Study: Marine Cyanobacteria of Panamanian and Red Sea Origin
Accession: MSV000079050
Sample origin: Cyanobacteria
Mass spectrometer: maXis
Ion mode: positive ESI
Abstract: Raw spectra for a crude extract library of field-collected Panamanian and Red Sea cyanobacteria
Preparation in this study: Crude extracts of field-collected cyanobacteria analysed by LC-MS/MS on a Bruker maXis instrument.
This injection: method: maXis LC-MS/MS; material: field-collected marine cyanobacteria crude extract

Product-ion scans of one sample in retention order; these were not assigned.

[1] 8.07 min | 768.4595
over 30%: [768.4521]
5 to 30%: [313.2726	314.2790	417.2824	460.2554	461.2738	462.2598	585.4543	604.4658	766.4586]

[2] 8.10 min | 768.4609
over 30%: [341.2664	349.2422	365.2873	377.1425	381.2126	423.2914	460.2638	633.3501	637.4044	765.4672]

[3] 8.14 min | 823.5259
over 30%: [823.5176]
5 to 30%: [227.1406	423.3006	427.2559	431.3038	493.2748	495.2902	660.3591	768.4341	821.4964]

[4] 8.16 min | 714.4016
over 30%: [714.3932]
5 to 30%: [180.1022	212.1311	293.1469	304.1167	395.1915	427.2238	592.2762	682.3657	683.3757]

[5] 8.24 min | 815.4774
over 30%: [121.1014	311.2597	313.2701	326.2294	493.2618	505.3923	522.2778	549.2667	717.4377	812.4893]

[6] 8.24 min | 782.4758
over 30%: [311.2592	313.2673	585.4440]
5 to 30%: [147.1145	291.1964	367.2488	603.4670	604.4585	621.4644	780.5692]

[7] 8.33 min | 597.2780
over 30%: [597.2719]
5 to 30%: [309.2120	465.2311	474.2067	493.2580	503.2442	504.2487	521.2534	553.2752	565.2443]

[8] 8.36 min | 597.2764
over 30%: [503.2437	597.2698]
5 to 30%: [465.2259	491.2055	504.2427	521.2549	537.2466	553.2816	554.2834	582.3987]

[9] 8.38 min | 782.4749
over 30%: [782.4642]
5 to 30%: [311.2584	349.2389	367.2483	585.4503	603.4654]
up to 5%: [275.2019	540.3173	586.4572	604.4570]

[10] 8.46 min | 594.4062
over 30%: [503.2451	504.2476	521.2528	553.2807	565.2421]
5 to 30%: [420.2325	465.2275	477.2630	554.2877	579.2579]

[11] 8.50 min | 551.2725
over 30%: [551.2647]
5 to 30%: [461.2345	523.2700	533.2540	534.2574]
up to 5%: [461.2705	462.2337	463.2131	505.2578	522.2210]

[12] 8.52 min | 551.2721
over 30%: [461.2325	523.2662	533.2535	534.2578]
5 to 30%: [421.2364	451.2525	462.2386	505.2575	522.2291	524.2690]

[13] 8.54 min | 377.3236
over 30%: [157.1022	377.3180]
5 to 30%: [110.0567	136.1159	142.0789	202.1151	261.1756	281.2104	375.1913]

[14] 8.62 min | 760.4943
over 30%: [358.2231	592.4236	628.4434	629.4467]
5 to 30%: [235.2075	304.2642	359.2287	593.4282	610.4332	630.4466]

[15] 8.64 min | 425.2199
over 30%: [425.2148]
5 to 30%: [111.0798	115.0889	135.1180	198.1116	283.1207	349.1647	365.1922	381.1873	423.3577]

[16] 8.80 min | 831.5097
over 30%: [309.2476	313.2796	365.2238	407.3278	417.3089	493.2800	506.3979	583.3036	621.3407	829.5178]

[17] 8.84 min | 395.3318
over 30%: [139.0872	377.3195]
5 to 30%: [98.0593	111.0962	124.0641	126.0562	140.0909	157.0974	378.3181	393.3489]

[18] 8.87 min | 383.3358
over 30%: [194.1177	212.1273	383.3317]
5 to 30%: [121.1010	134.0988	148.1107	176.1064	197.1341	254.1417	365.3185]

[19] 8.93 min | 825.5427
over 30%: [351.2155	352.2202	497.3048	505.3855	569.2912	570.2976	822.4913	823.5152]
5 to 30%: [567.2715	571.2913]

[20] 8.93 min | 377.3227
over 30%: [377.3189]
5 to 30%: [129.1022	149.1337	157.1016	159.1158	183.2133	253.1932	355.7334	359.3043	375.2513]

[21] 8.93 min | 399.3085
over 30%: [399.3060]
5 to 30%: [126.0629	203.1987	267.2150	364.3055	378.8045	379.3026	382.2704	396.2964	397.3141]

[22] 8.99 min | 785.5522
over 30%: [313.2736	367.2496	587.4615	605.4761	606.4783]
5 to 30%: [275.2005	276.2041	314.2767	349.2351	399.3003]

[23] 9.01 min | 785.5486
over 30%: [275.2025	313.2738	367.2473	587.4658	605.4749	606.4810]
5 to 30%: [133.0995	276.1989	314.2739	349.2380]

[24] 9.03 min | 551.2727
over 30%: [460.2266	533.2557	551.2656]
5 to 30%: [461.2275	474.2299	477.2621	523.2704	524.2712	534.2597	549.2549]

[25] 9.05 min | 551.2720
over 30%: [551.2646]
5 to 30%: [451.2474	460.2265	461.2252	477.2632	487.2497	523.2658	533.2523	534.2582	549.2435]

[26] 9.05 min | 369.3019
over 30%: [369.2976]
5 to 30%: [109.0639	127.0311	159.0838	268.2654	326.1969]
up to 5%: [167.0475	256.2950	333.2705	367.2852]

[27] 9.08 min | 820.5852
over 30%: [313.2733	349.1939	349.2361	443.3170	485.3877	497.3059	507.4007	569.2961]
5 to 30%: [269.1748	351.2121]

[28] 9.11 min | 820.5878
over 30%: [309.2411	313.2770	349.2397	367.1760	467.3702	497.3061	508.4053	583.4286	605.4731	817.4781]

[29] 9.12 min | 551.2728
over 30%: [551.2666]
5 to 30%: [463.2148	533.2574	534.2607]
up to 5%: [460.2265	461.2322	477.2653	495.2729	523.2706	524.2717]

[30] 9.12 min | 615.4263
over 30%: [542.3692	615.4221]
5 to 30%: [166.0331	369.3002	390.2505	421.7594	433.2542	530.3759	543.3683	544.3672]

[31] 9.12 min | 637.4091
over 30%: [551.2635	620.2897	637.4026]
5 to 30%: [501.2326	533.2464	539.2363	544.2740	552.2654	554.2570	621.2892]

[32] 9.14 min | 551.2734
over 30%: [551.2659]
5 to 30%: [461.2313	463.2136	523.2683	533.2552	534.2571]
up to 5%: [460.2245	495.2723	522.2276	524.2731]

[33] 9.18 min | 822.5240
over 30%: [229.1444	313.2743	351.2073	369.2989	479.2905	497.2991	507.4050	591.2723	625.4963	819.4882]

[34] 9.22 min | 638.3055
over 30%: [620.2849	621.2896	638.2964]
5 to 30%: [501.2252	502.2324	533.2808	544.2693	545.2706	561.2665	622.2835]

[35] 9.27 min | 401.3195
over 30%: [401.3141]
5 to 30%: [221.1517	236.1636	309.2186	342.6751	371.3313	372.3533	374.6710	382.3215	399.3311]

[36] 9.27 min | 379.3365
over 30%: [110.0594	129.1032	141.1034	270.2775]
5 to 30%: [142.1121	156.0901	161.0970	312.1984	340.1762	363.3038]

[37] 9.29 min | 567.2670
over 30%: [523.2678	567.2597]
5 to 30%: [450.2421	521.2535	524.2667	538.2542	539.2639	540.2650	549.2479	565.2446]

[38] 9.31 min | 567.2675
over 30%: [421.2083	435.2148	450.2365	495.2756	521.2497	523.2669	524.2719	538.2535	539.2637	549.2515]

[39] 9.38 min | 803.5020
over 30%: [493.2783	803.4904]
5 to 30%: [313.2739	333.2022	401.3183	402.3206	494.2828	551.2799	552.2914	801.4767]

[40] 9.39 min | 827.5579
over 30%: [827.5495]
5 to 30%: [275.2017	401.3124	465.3738	497.3047	536.2737	823.5340	824.5107	825.4652	825.5225]

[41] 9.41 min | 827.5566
over 30%: [275.1955	311.2547	313.2751	401.3083	497.3016	571.3063	577.5099	823.5272	824.5464	825.5065]

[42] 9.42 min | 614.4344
over 30%: [611.2740]
5 to 30%: [477.2141	488.2104	505.2486	551.2635	561.2319	593.2626	612.2775	612.3973	612.9147]

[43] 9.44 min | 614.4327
over 30%: [611.2736	612.2776]
5 to 30%: [479.2284	533.2466	551.2542	552.2638	553.2663	593.2631	610.2684	612.4022]

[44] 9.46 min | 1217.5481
over 30%: [609.2700	610.2735]
5 to 30%: [611.2744]
up to 5%: [591.2604]

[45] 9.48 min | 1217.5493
over 30%: [609.2689	610.2687]
5 to 30%: [89.9343	591.2729	607.2565	611.2804	1213.6102]
up to 5%: [533.2440	613.2291]

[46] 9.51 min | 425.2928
over 30%: [133.0588	166.0848	199.1116	199.1425	210.1086	227.0983	264.9690	351.1868	397.3423	422.2585]

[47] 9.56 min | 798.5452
over 30%: [309.2446	313.2704	493.2728]
5 to 30%: [235.2072	333.2022	503.3719	504.3773	551.2786	601.4395	637.4458]

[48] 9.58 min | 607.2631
over 30%: [475.2126	476.2163	502.2318	547.2297	548.2388]
5 to 30%: [487.2032	499.2189	501.2211	503.2304	605.2504]

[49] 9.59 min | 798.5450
over 30%: [311.2553	313.2719	493.2697	585.4487]
5 to 30%: [310.2410	333.2060	551.2799	603.4485	636.4464	798.5399]

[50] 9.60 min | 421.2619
over 30%: [125.0607	153.0546	171.0548	171.1396	228.9812	303.1523	325.6699	361.2469	367.1374	418.3337]

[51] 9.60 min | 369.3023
over 30%: [136.1320	229.0414	270.2782	282.2824	322.2500]

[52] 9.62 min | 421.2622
over 30%: [125.0573	153.0539	171.1401]
5 to 30%: [105.0701	126.0637	135.0458	154.0577	227.1248	249.1094	309.1303]

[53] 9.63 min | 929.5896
over 30%: [313.2734	507.4053	508.4081]
5 to 30%: [413.2144	421.2504	509.4097	534.3394	587.4597	651.4423	669.4561]

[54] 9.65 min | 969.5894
over 30%: [969.5795]
5 to 30%: [457.3377	659.3606	660.3569]
up to 5%: [313.2708	347.0850	381.0847	427.2618	493.3074	768.6166]

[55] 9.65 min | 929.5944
over 30%: [313.2737	507.4069	508.4070]
5 to 30%: [173.0430	239.2350	314.2807	413.2190	587.4582	651.4473	652.4581]

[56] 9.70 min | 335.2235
over 30%: [335.2193]
5 to 30%: [168.0297	169.0325	293.1089]
up to 5%: [223.0959	333.1541	333.3416]

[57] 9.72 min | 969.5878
over 30%: [969.5742]
5 to 30%: [263.1372	313.2686	314.2787	347.0925	421.2555	534.2507	659.3587	660.3694]
up to 5%: [507.3946]

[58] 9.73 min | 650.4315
over 30%: [335.2183	650.4249]
5 to 30%: [283.1490	336.2238	476.2266	561.2107	634.2988	636.3182	648.3384	648.3902]

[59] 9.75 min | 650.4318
over 30%: [335.2181	336.2206]
5 to 30%: [212.1258	337.2334	380.2016	558.2729	634.2924	647.4247	648.4011	648.4579]

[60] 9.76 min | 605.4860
over 30%: [485.2327	503.2437	515.2425	531.2389	549.2506	550.2574	559.2330	591.2602]
5 to 30%: [486.2046	577.2443]
